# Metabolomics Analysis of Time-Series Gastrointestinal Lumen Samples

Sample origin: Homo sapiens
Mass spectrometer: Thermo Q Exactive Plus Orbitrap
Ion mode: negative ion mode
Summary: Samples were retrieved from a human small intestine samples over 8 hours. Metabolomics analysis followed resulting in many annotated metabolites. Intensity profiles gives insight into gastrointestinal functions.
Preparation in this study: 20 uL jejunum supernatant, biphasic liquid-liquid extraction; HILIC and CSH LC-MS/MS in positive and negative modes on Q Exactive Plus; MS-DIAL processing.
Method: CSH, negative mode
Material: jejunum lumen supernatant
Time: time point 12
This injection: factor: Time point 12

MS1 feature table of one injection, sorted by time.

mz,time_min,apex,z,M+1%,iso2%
157.0852,0.55,9.9e4,-,-,-
249.1482,0.55,5.6e5,-,-,-
197.1531,0.55,1.7e5,-,-,-
623.3773,0.55,1.4e5,-,-,-
552.3348,0.55,1.1e5,-,-,-
156.9414,0.56,3.4e5,-,-,-
135.0341,0.56,2.3e5,-,-,-
212.0436,0.56,1.4e5,-,-,-
541.3177,0.57,9.5e5,1,36,-
234.9192,0.57,4.0e5,-,-,-
577.3722,0.57,2.8e5,1,31,-
529.3182,0.57,2.4e5,-,-,-
178.9434,0.57,1.7e5,-,-,-
480.2766,0.57,1.3e5,-,-,-
167.1061,0.57,1.1e5,-,-,-
311.2212,0.57,5.3e5,-,-,-
335.2212,0.57,4.2e5,1,35,-
353.0861,0.57,4.0e5,1,11,-
493.3147,0.57,2.7e5,-,-,-
212.9257,0.57,2.4e5,-,-,-
212.0513,0.57,2.3e5,-,-,-
275.1641,0.57,2.1e5,-,-,-
527.3565,0.57,2.0e5,-,-,-
292.9445,0.57,2.0e5,-,-,-
137.0255,0.57,1.4e5,-,-,-
233.9225,0.58,2.2e5,-,-,-
521.2920,0.58,1.4e5,-,-,-
242.9841,0.58,1.2e5,-,-,-
312.8966,0.58,1.0e5,-,-,-
370.8666,0.58,9.9e4,-,-,-
174.9520,0.59,1.1e6,-,-,-
445.1846,0.59,3.9e5,-,-,-
497.2917,0.59,3.2e5,-,-,-
218.0049,0.59,1.5e5,-,-,-
268.9001,0.59,1.3e5,-,-,-
287.9101,0.59,1.1e5,-,-,-
176.9476,0.60,6.3e5,-,-,-
241.1794,0.60,3.0e5,-,-,-
539.3018,0.60,2.9e5,-,-,-
669.3745,0.61,3.6e5,1,45,-
309.2058,0.61,2.0e5,-,-,-
551.3385,0.61,1.9e5,-,-,-
181.1218,0.61,1.7e5,-,-,-
309.1516,0.61,1.7e5,-,-,-
214.0646,0.61,1.4e5,-,-,-
255.1951,0.61,1.1e5,-,-,-
633.3983,0.61,1.1e5,-,-,-
286.9105,0.61,6.3e5,-,-,-
481.2968,0.61,1.8e5,-,-,-
175.9514,0.61,1.1e5,-,-,-
239.0582,0.62,4.1e5,-,-,-
471.1158,0.62,2.7e5,-,-,-
223.0266,0.62,2.3e5,-,-,-
211.1689,0.62,2.3e5,-,-,-
379.1543,0.62,1.3e5,-,-,-
119.0233,0.62,1.0e5,-,-,-
364.8874,0.62,1.0e5,-,-,-
212.1342,0.63,4.2e5,-,-,-
520.3075,0.63,1.9e5,-,-,-
539.3389,0.63,1.8e5,-,-,-
283.1438,0.63,1.1e5,-,-,-
476.2299,0.64,6.0e5,-,-,-
293.2109,0.64,2.9e5,-,-,-
292.8899,0.64,2.7e5,-,-,-
497.3463,0.64,2.6e5,-,-,-
521.3282,0.64,2.2e5,-,-,-
199.1690,0.64,1.4e5,-,-,-
310.9006,0.64,2.2e5,-,-,-
283.2012,0.64,1.9e5,-,-,-
259.1357,0.64,1.8e5,-,-,-
315.1952,0.64,1.3e5,-,-,-
291.1952,0.65,2.0e5,-,-,-
329.2107,0.65,1.2e5,-,-,-
183.1374,0.66,8.0e5,1,14,-
511.3613,0.66,2.2e5,-,-,-
549.3235,0.66,9.9e4,-,-,-
537.3230,0.67,6.3e5,1,31,-
371.2423,0.67,2.9e5,-,-,-
315.2525,0.67,1.6e5,-,-,-
207.1375,0.67,1.3e5,-,-,-
191.1061,0.67,2.5e5,-,-,-
493.2972,0.67,1.4e5,-,-,-
210.9299,0.68,5.8e5,-,-,-
144.9728,0.68,2.4e5,-,-,-
116.9707,0.68,1.4e5,-,-,-
213.1844,0.69,4.8e5,-,-,-
279.1622,0.69,2.8e5,-,-,-
137.0257,0.69,2.6e5,-,-,-
271.2266,0.69,2.5e5,-,-,-
524.3025,0.70,6.3e5,-,-,-
238.9102,0.70,1.0e5,-,-,-
309.1727,0.70,5.6e5,-,-,-
371.2421,0.70,3.5e5,-,-,-
229.1796,0.70,2.6e5,-,-,-
450.3206,0.70,2.1e5,-,-,-
315.1953,0.70,1.7e5,-,-,-
396.9288,0.70,1.4e5,-,-,-
323.1671,0.70,1.3e5,-,-,-
213.0189,0.70,1.3e5,-,-,-
299.0047,0.70,1.3e5,-,-,-
191.0544,0.70,1.2e5,-,-,-
329.2105,0.71,5.5e5,-,-,-
225.1843,0.71,4.2e5,-,-,-
489.1231,0.71,1.0e5,-,-,-
267.1954,0.71,1.0e5,-,-,-
485.1317,0.72,7.8e5,1,28,31
527.3023,0.72,4.1e5,-,-,-
393.1698,0.72,3.9e5,1,26,-
212.0922,0.72,3.2e5,-,-,-
369.1254,0.72,1.6e5,-,-,-
213.1330,0.72,1.4e5,-,-,-
419.2783,0.73,3.6e5,-,-,-
116.9268,0.73,1.9e5,-,-,-
433.2339,0.73,1.9e5,-,-,-
314.9262,0.73,2.6e5,-,-,-
290.9027,0.73,9.8e4,-,-,-
507.3122,0.74,2.6e5,-,-,-
539.3390,0.74,2.1e5,-,-,-
415.3048,0.74,1.4e5,-,-,-
311.2212,0.75,9.1e5,-,-,-
335.2213,0.75,7.2e5,-,-,-
483.3128,0.75,7.1e5,-,-,-
229.1795,0.75,6.6e5,-,-,-
319.2262,0.75,6.5e5,-,-,-
353.1985,0.75,3.5e5,-,-,-
509.3279,0.75,3.4e5,-,-,-
329.2105,0.75,3.2e5,-,-,-
407.1851,0.75,2.6e5,-,-,-
644.4172,0.75,2.5e5,-,-,-
343.2260,0.75,1.8e5,-,-,-
505.2984,0.75,1.6e5,-,-,-
256.2350,0.75,1.3e5,-,-,-
271.2264,0.76,9.6e5,-,-,-
428.8715,0.76,5.2e5,-,-,-
430.8685,0.76,5.0e5,-,-,-
313.2369,0.76,4.3e5,-,-,-
377.2710,0.76,3.1e5,-,-,-
199.1689,0.76,2.8e5,-,-,-
499.1469,0.76,2.7e5,-,-,-
488.8924,0.76,2.0e5,-,-,-
183.0107,0.76,1.6e5,-,-,-
227.2003,0.76,1.4e5,-,-,-
212.0446,0.76,1.2e5,-,-,-
369.2390,0.76,4.3e5,-,-,-
368.2450,0.76,2.6e5,-,-,-
139.0383,0.76,2.3e5,-,-,-
209.9329,0.79,1.5e5,-,-,-
137.0256,0.80,2.5e5,-,-,-
374.8927,0.80,1.5e5,-,-,-
141.9807,0.80,1.5e5,-,-,-
202.9857,0.80,1.7e5,-,-,-
194.9044,0.80,1.1e5,-,-,-
314.9262,0.81,2.8e5,-,-,-
116.9707,0.81,2.1e5,-,-,-
414.8856,0.81,1.2e5,-,-,-
434.8593,0.81,1.1e5,-,-,-
292.8900,0.82,2.8e5,-,-,-
137.0257,0.82,2.7e5,-,-,-
254.9596,0.82,2.5e5,-,-,-
246.9797,0.84,1.1e5,-,-,-
212.1331,0.85,8.2e5,-,-,-
288.9073,0.85,2.9e5,-,-,-
233.9226,0.85,2.1e5,-,-,-
269.2110,0.85,1.3e5,-,-,-
418.9111,0.85,1.0e5,-,-,-
521.3279,0.85,1.2e5,-,-,-
364.8874,0.85,9.9e4,-,-,-
600.3284,0.86,8.6e5,1,37,-
317.2106,0.86,1.0e5,-,-,-
142.9771,0.88,5.3e5,-,-,-
202.9441,0.89,6.8e5,-,-,-
236.9149,0.89,2.2e5,-,-,-
341.1071,0.89,1.3e5,-,-,-
562.3121,0.89,1.3e5,-,-,-
238.8688,0.89,1.1e5,-,-,-
474.8513,0.89,1.0e5,-,-,-
499.1471,0.90,1.4e5,-,-,-
607.3826,0.90,1.3e5,-,-,-
116.9268,0.92,2.0e5,-,-,-
262.0196,0.92,1.5e5,-,-,-
220.9549,0.92,1.0e5,-,-,-
137.0257,0.93,3.4e5,-,-,-
212.0513,0.93,2.3e5,-,-,-
215.0030,0.93,2.1e5,-,-,-
512.2970,0.93,1.7e5,-,-,-
240.8692,0.93,1.6e5,-,-,-
200.9482,0.94,2.2e5,-,-,-
298.2454,0.94,1.7e5,-,-,-
535.3436,0.94,2.2e5,1,54,-
218.0049,0.94,1.4e5,-,-,-
201.0239,0.94,1.1e5,-,-,-
313.2369,0.95,2.7e5,-,-,-
135.0341,0.95,2.0e5,-,-,-
220.0186,0.95,1.2e5,-,-,-
158.9737,0.96,5.4e5,-,-,-
212.9263,0.96,2.9e5,-,-,-
201.9479,0.96,2.0e5,-,-,-
203.9439,0.96,1.2e5,-,-,-
210.9302,0.97,5.9e5,-,-,-
124.9666,0.97,2.8e5,-,-,-
